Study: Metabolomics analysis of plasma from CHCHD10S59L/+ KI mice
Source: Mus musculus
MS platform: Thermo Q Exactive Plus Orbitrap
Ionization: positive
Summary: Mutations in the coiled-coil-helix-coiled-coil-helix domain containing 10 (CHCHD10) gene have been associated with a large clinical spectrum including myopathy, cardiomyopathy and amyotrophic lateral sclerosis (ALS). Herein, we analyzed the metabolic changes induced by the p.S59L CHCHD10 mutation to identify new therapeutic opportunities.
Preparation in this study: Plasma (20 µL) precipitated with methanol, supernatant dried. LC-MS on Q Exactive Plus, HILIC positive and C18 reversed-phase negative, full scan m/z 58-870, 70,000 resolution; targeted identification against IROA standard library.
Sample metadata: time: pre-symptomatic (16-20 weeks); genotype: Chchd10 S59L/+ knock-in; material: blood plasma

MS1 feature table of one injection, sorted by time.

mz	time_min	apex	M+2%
114.092	13.55	5.9e5	-
546.255	13.56	4.6e5	-
176.117	13.56	2.0e6	-
130.098	13.56	1.6e6	-
70.066	13.57	1.1e6	-
349.232	13.57	5.8e5	-
197.101	13.57	4.0e5	-
104.108	13.58	1.7e6	-
162.113	13.58	8.0e5	-
292.199	13.58	6.4e5	-
61.041	13.58	6.9e5	-
177.123	13.58	4.8e5	-
314.137	13.58	3.7e5	-
158.082	13.59	1.2e6	-
72.082	13.59	6.1e5	-
112.076	13.59	4.7e5	-
523.131	13.61	7.0e5	-
112.076	13.61	5.5e5	-
243.146	13.62	4.7e5	-
102.092	13.62	3.9e5	-
470.216	13.62	8.3e5	-
412.175	13.62	5.2e5	-
353.011	13.62	5.0e5	-
61.041	13.64	6.6e5	-
189.135	13.64	4.9e5	-
384.179	13.64	8.1e5	-
70.066	13.64	5.2e5	-
397.210	13.64	4.3e5	-
428.169	13.64	1.1e6	-
74.061	13.65	5.4e5	-
104.108	13.68	2.0e6	-
162.113	13.68	9.0e5	-
144.102	13.68	6.2e5	-
128.951	13.68	4.4e5	-
138.055	13.68	3.9e5	-
204.124	13.68	3.8e5	-
104.108	13.71	1.9e6	-
132.077	13.71	5.4e5	-
223.989	13.71	4.6e5	-
70.066	13.71	4.2e5	-
102.056	13.75	5.1e5	-
119.090	13.75	4.5e5	-
283.141	13.76	4.5e5	-
386.195	13.76	4.3e5	-
358.127	13.79	2.0e6	2
132.066	13.80	4.7e5	-
61.041	13.83	6.6e5	-
74.061	13.84	5.1e5	-
132.066	13.85	5.6e5	-
263.088	13.87	1.8e6	-
60.045	13.88	5.1e5	-
138.103	13.88	4.4e5	-
119.090	13.88	4.5e5	-
88.040	13.89	5.9e5	-
130.050	13.89	3.8e5	-
205.083	13.90	1.3e6	-
257.075	13.91	5.1e5	-
151.116	13.91	3.9e5	-
132.066	13.92	1.0e6	-
357.151	13.92	8.6e5	-
288.005	13.92	7.3e5	-
245.077	13.93	6.0e5	-
112.076	13.93	5.6e5	-
276.156	13.94	8.0e5	-
61.041	13.94	7.1e5	-
414.154	13.94	4.5e5	-
171.077	13.95	5.8e5	-
158.154	13.95	5.2e5	-
151.116	13.95	3.7e5	-
145.098	13.95	3.9e5	-
70.066	13.95	4.3e5	-
144.066	13.96	1.3e6	-
348.015	13.96	5.6e5	-
88.040	13.97	2.0e6	-
133.069	13.97	1.3e6	-
293.225	13.97	8.9e5	-
113.964	13.97	4.2e5	-
131.082	13.98	3.7e5	-
293.495	13.98	7.5e5	-
190.091	13.98	4.2e5	-
88.040	13.99	2.0e6	-
134.045	13.99	1.1e6	-
149.024	13.99	4.6e5	-
60.044	13.99	4.5e5	-
580.096	13.99	6.6e5	-
74.061	13.99	1.8e6	-
60.045	13.99	8.0e5	-
86.061	14.00	2.4e6	-
292.705	14.00	9.4e5	-
146.045	14.00	9.0e5	-
162.065	14.01	9.4e5	-
293.753	14.01	7.5e5	-
344.015	14.01	1.7e6	-
307.114	14.01	5.5e5	-
101.048	14.01	5.3e5	-
331.055	14.02	2.5e6	-
293.496	14.02	8.8e5	-
203.103	14.03	5.8e5	-
292.701	14.03	6.4e5	-
60.045	14.03	6.1e5	-
144.066	14.04	1.7e6	-
391.285	14.04	5.8e5	-
111.056	14.04	4.9e5	-
147.085	14.04	4.3e5	-
236.090	14.05	1.2e6	-
61.041	14.05	7.9e5	-
318.130	14.05	5.0e5	-
371.076	14.05	4.0e5	-
342.016	14.05	3.9e5	-
122.097	14.07	2.0e6	-
276.156	14.07	4.7e5	-
83.061	14.07	1.4e6	-
70.066	14.07	3.8e5	-
110.072	14.08	1.2e6	-
189.135	14.08	9.8e5	-
61.041	14.08	7.3e5	-
74.097	14.08	6.1e5	-
88.040	14.09	7.5e5	-
288.005	14.09	7.3e5	-
151.116	14.09	4.2e5	-
83.061	14.10	1.3e6	-
102.055	14.10	2.4e6	-
676.049	14.11	5.2e5	-
72.082	14.11	4.0e5	-
175.119	14.12	2.0e6	-
61.041	14.12	6.7e5	-
88.076	14.12	1.5e6	-
114.092	14.12	6.1e5	-
60.045	14.12	4.9e5	-
102.092	14.12	4.0e5	-
171.077	14.12	4.6e5	-
143.997	14.13	1.5e6	-
74.097	14.13	7.0e5	-
112.979	14.13	5.8e5	-
370.164	14.14	5.4e5	-
130.050	14.14	5.2e5	-
60.045	14.14	5.0e5	-
145.098	14.14	5.0e5	-
205.083	14.15	1.3e6	-
61.041	14.15	6.7e5	-
218.086	14.15	3.9e5	-
237.097	14.16	1.4e6	-
88.040	14.16	7.4e5	-
109.077	14.18	9.0e5	-
88.040	14.18	7.1e5	-
151.097	14.18	3.7e5	-
74.097	14.19	7.0e5	-
61.041	14.19	6.4e5	-
60.045	14.20	4.8e5	-
88.076	14.20	1.5e6	-
74.097	14.22	6.8e5	-
102.055	14.23	2.1e6	-
420.716	14.23	4.3e5	-
565.132	14.23	4.0e5	-
83.061	14.24	1.0e6	-
151.116	14.24	4.2e5	-
112.979	14.24	6.4e5	-
86.061	14.25	6.4e5	-
291.013	14.25	2.2e6	-
74.061	14.25	6.0e5	-
60.045	14.25	5.2e5	-
332.040	14.26	4.2e5	-
293.009	14.27	1.0e6	16
274.141	14.27	9.7e5	-
88.040	14.27	6.9e5	-
83.061	14.27	9.9e5	-
332.146	14.28	1.7e6	-
72.082	14.28	3.7e5	-
249.109	14.28	9.8e5	-
342.132	14.29	5.0e5	-
115.087	14.30	9.3e5	-
572.811	14.30	4.6e5	-
61.041	14.31	7.0e5	-
112.076	14.31	5.1e5	-
74.097	14.31	6.4e5	-
132.066	14.32	2.3e6	-
134.082	14.32	2.1e6	-
70.066	14.32	1.3e6	-
115.087	14.33	1.1e6	-
349.019	14.34	2.2e6	40
104.108	14.34	2.0e6	-
83.061	14.34	9.7e5	-
162.113	14.34	8.9e5	-
144.102	14.34	6.1e5	-
132.077	14.34	5.7e5	-
223.989	14.34	5.2e5	-
61.041	14.35	7.2e5	-
60.045	14.35	5.7e5	-
189.135	14.35	5.2e5	-
102.056	14.36	2.0e6	-
170.118	14.36	4.3e5	-
86.061	14.36	7.4e5	-
132.066	14.37	2.6e6	-
83.061	14.37	1.3e6	-
88.040	14.39	6.3e5	-
102.055	14.40	2.0e6	-
112.979	14.41	8.0e5	-
72.082	14.42	4.5e5	-
102.055	14.43	2.2e6	-
60.045	14.43	5.2e5	-
119.082	14.43	3.8e5	-
74.097	14.44	6.8e5	-
83.061	14.44	1.1e6	-
74.097	14.45	6.3e5	-
61.041	14.46	6.6e5	-
143.997	14.47	1.7e6	-
132.066	14.48	2.6e6	-
102.055	14.48	1.9e6	-
61.041	14.48	6.5e5	-
235.055	14.48	4.3e5	-
70.066	14.50	9.0e5	-
132.066	14.50	2.6e6	-
151.116	14.50	3.9e5	-
115.087	14.51	6.9e5	-
240.100	14.53	2.1e6	-
61.041	14.53	6.6e5	-
83.061	14.53	1.1e6	-
112.979	14.53	8.3e5	-
88.040	14.54	6.5e5	-
235.130	14.54	5.0e5	-
102.055	14.55	2.0e6	-
88.076	14.55	1.5e6	-
205.119	14.55	4.3e5	-
203.140	14.56	6.6e5	-
143.997	14.57	1.8e6	-
83.061	14.57	1.2e6	-
72.082	14.57	5.1e5	-
88.040	14.58	5.9e5	-
426.154	14.59	4.6e5	-
559.298	14.59	5.9e5	-
74.061	14.60	6.8e5	-
61.041	14.60	6.7e5	-
74.061	14.62	6.6e5	-
106.087	14.62	1.4e6	-
558.796	14.62	7.9e5	-
74.097	14.62	6.9e5	-
61.041	14.63	7.2e5	-
296.154	14.63	3.8e5	-
102.056	14.63	2.0e6	-
100.076	14.64	4.2e5	-
350.157	14.65	1.4e6	-
477.152	14.65	1.3e6	-
231.066	14.65	8.2e5	-
72.082	14.65	4.6e5	-
129.103	14.66	9.5e5	-
112.076	14.66	6.4e5	-
439.205	14.66	8.1e5	-
148.110	14.66	4.6e5	-
769.245	14.67	5.8e5	-
104.108	14.68	2.3e6	-
492.116	14.68	8.1e5	-
162.113	14.68	7.5e5	-
291.013	14.68	6.8e5	-
113.964	14.68	5.6e5	-
144.102	14.68	5.1e5	-
132.077	14.68	5.0e5	-
129.103	14.68	7.7e5	-
223.989	14.68	5.8e5	-
170.118	14.68	5.7e5	-
114.067	14.68	4.5e5	-
119.090	14.68	4.4e5	-
256.095	14.70	1.7e6	-
88.040	14.70	5.3e5	-
60.045	14.70	4.6e5	-
70.066	14.71	4.0e5	-
83.061	14.72	1.1e6	-
456.201	14.72	1.0e6	-
149.101	14.72	6.9e5	-
292.967	14.72	3.7e5	-
114.055	14.72	7.6e5	-
88.040	14.73	5.3e5	-
74.061	14.74	7.1e5	-
60.045	14.74	5.3e5	-
144.066	14.74	1.4e6	-
61.041	14.74	7.7e5	-
86.061	14.74	8.1e5	-
102.092	14.74	3.9e5	-
102.055	14.75	1.9e6	-
316.729	14.75	8.3e5	-
70.066	14.75	4.2e5	-
293.232	14.75	4.2e5	-
60.045	14.76	5.5e5	-
61.041	14.77	6.5e5	-
159.077	14.77	6.6e5	-
70.066	14.77	3.9e5	-
292.969	14.78	3.9e5	-
61.041	14.79	6.6e5	-
61.041	14.80	5.8e5	-
136.112	14.81	5.3e5	-
102.092	14.82	4.0e5	-
83.061	14.82	1.0e6	-
88.076	14.83	1.5e6	-
112.979	14.83	9.2e5	-
74.097	14.83	6.4e5	-
293.230	14.83	4.7e5	-
109.077	14.84	8.2e5	-
125.071	14.85	3.7e5	-
151.097	14.86	3.9e5	-
106.087	14.86	1.4e6	-
74.061	14.86	7.0e5	-
60.045	14.86	5.6e5	-
70.066	14.86	4.5e5	-
143.997	14.87	2.2e6	-
61.041	14.87	7.3e5	-
171.090	14.88	6.4e5	-
125.091	14.89	7.5e5	-
171.006	14.89	3.8e5	-
102.055	14.90	1.8e6	-
109.077	14.91	1.2e6	-
83.061	14.91	1.2e6	-
112.979	14.91	8.0e5	-
74.097	14.91	5.8e5	-
662.088	14.91	4.0e5	-
61.041	14.92	6.8e5	-
60.045	14.92	6.1e5	-
214.918	14.93	4.7e5	-
147.085	14.93	3.9e5	-
88.076	14.94	1.4e6	-
61.041	14.94	6.4e5	-
292.968	14.94	4.7e5	-
414.999	14.94	3.7e5	-
83.061	14.94	1.1e6	-
427.097	14.94	8.0e5	-
149.101	14.95	6.2e5	-
102.055	14.96	1.9e6	-
168.017	14.96	7.9e5	-
88.040	14.96	5.4e5	-
333.052	14.96	4.0e5	-
61.041	14.96	6.7e5	-
74.097	14.96	6.3e5	-
60.045	14.98	5.5e5	-
350.157	14.99	4.2e5	-
190.091	15.00	7.1e5	-
106.087	15.00	1.3e6	-
88.040	15.00	6.1e5	-
70.066	15.00	4.0e5	-
208.040	15.01	2.0e6	-
112.979	15.01	8.6e5	-
112.076	15.01	5.7e5	-
154.005	15.01	3.7e5	-
131.090	15.01	5.4e5	-
114.055	15.01	8.4e5	-
60.045	15.02	5.0e5	-
256.093	15.03	4.5e5	-
433.009	15.03	4.4e5	-
83.061	15.03	1.1e6	-
372.072	15.03	6.1e5	-
143.997	15.04	2.5e6	-
132.102	15.05	1.2e6	-
88.040	15.05	5.0e5	-
335.039	15.05	4.2e5	-
74.097	15.05	6.1e5	-
260.173	15.05	1.9e6	-
496.065	15.05	4.0e5	-
360.251	15.06	4.4e5	-
661.085	15.06	1.6e6	-
106.087	15.06	1.5e6	-
86.061	15.06	6.8e5	-
293.231	15.06	5.6e5	-
102.092	15.06	3.8e5	-
185.024	15.07	1.4e6	-
60.045	15.07	4.9e5	-
371.076	15.07	3.8e5	-
122.097	15.07	2.0e6	-
88.076	15.07	1.4e6	-
624.141	15.08	7.0e5	-
112.979	15.08	8.8e5	-
349.057	15.09	5.8e5	-
114.092	15.11	6.5e5	-
70.066	15.11	4.0e5	-
430.185	15.11	3.8e5	-
88.040	15.11	4.7e5	-
61.041	15.12	7.3e5	-
292.967	15.12	4.6e5	-
226.084	15.13	1.3e6	-
145.098	15.13	9.8e5	-
254.078	15.13	3.9e5	-
88.040	15.14	4.9e5	-
122.097	15.16	1.9e6	-
173.093	15.16	1.8e6	-
60.045	15.16	6.1e5	-
72.082	15.16	4.7e5	-
193.107	15.16	3.8e5	-
70.066	15.16	4.4e5	-
205.119	15.18	5.8e5	-
184.170	15.18	8.5e5	-
74.097	15.18	6.6e5	-
83.061	15.19	1.1e6	-
293.232	15.20	3.9e5	-
60.045	15.21	5.6e5	-
131.082	15.22	9.5e5	-
122.097	15.23	1.9e6	-
72.082	15.23	7.2e5	-
88.040	15.23	4.4e5	-
61.041	15.23	7.3e5	-
74.097	15.23	6.9e5	-
159.077	15.24	1.8e6	-
60.045	15.25	4.7e5	-
100.076	15.25	4.0e5	-
132.066	15.27	1.9e6	-
